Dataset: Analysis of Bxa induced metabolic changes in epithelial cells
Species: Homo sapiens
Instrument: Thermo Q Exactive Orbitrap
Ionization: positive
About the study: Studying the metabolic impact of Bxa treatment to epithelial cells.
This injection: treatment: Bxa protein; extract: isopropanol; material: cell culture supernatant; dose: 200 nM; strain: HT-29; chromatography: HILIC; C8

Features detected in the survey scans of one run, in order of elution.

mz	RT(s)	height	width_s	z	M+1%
393.051	245	1.7e5	45	-	-
172.956	246	8.9e4	1	-	-
141.959	246	4.3e4	1	-	-
89.507	246	3.9e4	1	-	-
131.930	246	3.4e4	1	-	-
174.953	246	3.0e4	2	-	-
302.071	247	6.2e4	24	-	-
527.435	247	3.4e4	36	-	-
570.458	249	9.1e4	31	1	36
217.105	249	6.7e4	13	-	-
380.164	249	3.4e4	4	1	28
512.416	249	6.2e4	37	-	-
386.147	249	3.5e4	24	-	-
114.037	249	3.2e4	4	-	-
133.086	249	2.3e4	13	-	-
179.045	249	1.9e4	2	-	-
349.086	250	3.3e4	5	1	16
289.101	250	2.2e4	5	-	-
513.420	250	1.9e4	33	-	-
442.060	251	6.4e4	59	-	-
158.027	252	6.8e4	22	-	-
397.045	252	2.7e4	42	-	-
723.053	252	2.1e4	44	-	-
444.057	252	1.9e5	52	-	-
79.008	252	2.9e4	50	-	-
365.551	253	5.9e4	40	-	-
417.556	253	3.4e4	40	-	-
557.053	253	2.5e4	39	-	-
505.049	253	2.4e4	44	-	-
553.558	253	1.9e4	19	-	-
707.076	253	1.3e5	58	-	-
710.071	253	5.7e4	47	-	-
450.048	253	5.2e4	47	-	-
445.056	253	4.9e4	45	-	-
584.474	253	3.4e4	30	-	-
499.058	254	2.0e5	48	-	-
289.041	254	1.1e5	60	-	-
389.057	254	7.2e4	43	-	-
503.052	254	7.0e4	43	-	-
495.063	254	5.6e4	42	-	-
169.036	254	1.5e5	14	-	-
366.549	254	4.2e4	35	-	-
472.556	254	3.0e4	39	-	-
79.452	254	1.9e4	91	-	-
344.042	254	5.6e4	63	-	-
363.554	254	2.6e4	35	-	-
628.500	254	2.3e4	20	-	-
557.446	254	2.0e4	26	-	-
554.058	255	1.8e5	48	-	-
497.061	255	1.6e5	45	-	-
501.055	255	1.4e5	45	-	-
448.051	255	1.3e5	57	1	11
395.048	255	8.4e4	43	-	-
556.055	255	7.0e4	44	-	-
79.229	255	3.5e4	53	-	-
79.451	255	2.7e4	50	-	-
79.230	255	2.4e4	95	-	-
79.008	255	2.0e4	92	-	-
716.062	255	9.1e4	52	-	-
473.554	255	2.8e4	35	-	-
394.049	255	2.1e4	35	-	-
172.956	255	8.7e4	1	-	-
89.507	255	7.4e4	1	-	-
556.442	255	5.7e4	28	-	-
141.959	255	4.7e4	1	-	-
113.964	255	3.9e4	2	-	-
131.930	255	3.5e4	2	-	-
174.953	255	2.6e4	2	-	-
182.985	255	2.1e4	1	-	-
714.066	256	1.4e5	51	-	-
721.056	256	8.2e4	52	-	-
718.059	256	3.8e4	45	-	-
549.065	256	2.4e4	47	-	-
550.064	257	9.9e4	44	-	-
285.083	257	3.2e4	11	-	-
353.048	257	2.9e4	28	-	-
551.062	257	1.4e5	47	-	-
153.041	257	3.6e4	11	-	-
296.135	257	2.2e4	9	-	-
158.027	257	7.6e4	4	-	-
364.552	257	4.8e4	37	-	-
311.549	257	3.2e4	46	-	-
447.053	258	3.8e4	39	-	-
606.063	258	3.3e4	42	-	-
614.484	258	7.0e4	21	-	-
604.066	258	2.0e4	35	-	-
291.038	258	1.9e4	47	-	-
158.027	258	7.8e4	2	-	-
555.056	259	9.5e4	48	-	-
89.507	259	4.8e4	1	-	-
172.956	259	3.6e4	1	-	-
141.959	259	2.2e4	1	-	-
288.299	259	2.1e4	8	-	-
615.488	259	2.3e4	23	1	26
100.076	260	5.3e4	8	-	-
687.216	260	3.7e4	6	1	32
313.546	260	2.3e4	23	-	-
553.059	260	1.8e5	51	-	-
353.117	261	4.9e4	8	1	19
71.037	261	2.9e4	47	-	-
367.548	261	2.6e4	36	-	-
573.238	261	1.8e4	5	1	27
288.299	261	2.4e4	4	-	-
339.049	261	9.0e4	37	-	-
243.098	261	2.4e4	11	-	-
288.280	262	2.5e4	7	-	-
337.052	262	4.9e4	39	-	-
544.175	262	2.6e4	7	-	-
600.469	263	3.9e4	36	-	-
312.547	263	3.0e4	46	-	-
232.044	264	9.1e4	43	-	-
196.067	264	3.5e4	32	-	-
181.038	264	1.3e5	29	-	-
341.046	264	3.6e4	41	-	-
194.070	264	3.5e4	35	-	-
309.116	265	6.7e4	3	-	-
196.170	265	1.3e5	2	-	-
230.047	265	7.3e4	51	-	-
234.041	265	4.5e4	39	-	-
323.118	266	2.7e4	4	-	-
288.299	266	2.7e4	8	-	-
181.038	266	1.3e5	2	-	-
139.050	267	1.4e5	1	-	-
158.027	267	1.1e5	9	-	-
288.280	267	2.8e4	6	-	-
658.511	268	4.5e4	23	-	-
617.247	268	4.4e4	6	-	-
322.122	268	4.0e4	21	-	-
550.629	268	2.7e4	7	-	-
616.234	268	1.8e4	7	-	-
309.116	268	1.3e5	5	1	17
323.095	268	3.8e4	5	-	-
309.110	268	3.5e4	6	-	-
196.170	269	1.3e5	3	-	-
77.281	269	4.3e4	10	-	-
332.112	269	2.9e4	7	-	-
362.083	269	2.1e4	10	-	-
230.141	269	1.0e5	10	1	10
288.299	270	3.2e4	6	-	-
399.023	270	2.2e4	12	-	-
659.514	270	1.9e4	18	-	-
331.109	270	1.7e5	7	-	-
177.102	270	1.1e5	12	-	-
174.058	270	5.7e4	10	-	-
615.231	270	5.6e4	8	-	-
77.282	270	4.7e4	9	-	-
203.053	270	3.4e4	13	-	-
341.117	270	3.2e4	11	-	-
128.053	270	3.2e4	9	-	-
404.141	270	2.8e4	6	-	-
396.196	270	2.6e4	11	-	-
173.454	270	2.6e4	3	-	-
510.137	270	2.3e4	6	1	30
618.250	270	2.2e4	4	-	-
235.108	270	2.1e4	13	-	-
321.091	270	1.8e4	12	-	-
233.092	270	5.7e4	11	1	15
263.121	270	5.4e4	12	-	-
288.280	270	3.7e4	5	-	-
275.139	270	2.8e4	8	-	-
376.110	271	2.6e4	10	-	-
140.053	271	1.8e4	7	-	-
196.170	271	1.3e5	6	-	-
345.085	271	1.2e5	13	1	21
344.091	271	6.0e4	13	-	-
246.160	271	1.8e4	14	-	-
652.516	272	3.0e4	7	1	45
310.141	272	1.8e4	6	-	-
181.038	272	1.3e5	11	-	-
325.113	273	5.0e4	5	1	13
288.299	273	4.2e4	5	-	-
323.118	273	3.7e4	7	-	-
644.495	273	3.2e4	24	-	-
658.067	273	3.1e4	10	-	-
472.556	273	2.2e4	2	-	-
173.453	273	2.0e4	14	-	-
316.311	273	1.9e4	2	-	-
279.116	274	5.5e4	20	1	20
178.086	274	1.3e5	12	1	12
310.550	274	2.1e4	30	-	-
150.055	274	1.5e5	3	-	-
182.081	274	4.0e4	5	-	-
158.027	275	1.3e5	8	-	-
150.055	276	1.5e5	2	-	-
288.280	276	5.1e4	7	-	-
702.537	276	2.9e4	14	1	36
196.170	276	1.4e5	3	-	-
174.055	276	9.4e4	6	1	10
198.185	277	2.0e5	4	-	-
113.964	277	1.8e4	8	-	-
102.128	277	4.1e4	10	-	-
130.159	278	1.2e5	16	-	-
89.507	278	5.7e4	5	-	-
420.348	278	3.4e4	7	-	-
202.216	278	1.8e4	9	-	-
325.113	279	2.3e4	6	-	-
170.154	279	1.8e4	17	-	-
377.146	280	1.8e5	9	-	-
392.316	280	8.7e4	8	1	26
168.065	280	1.6e5	2	-	-
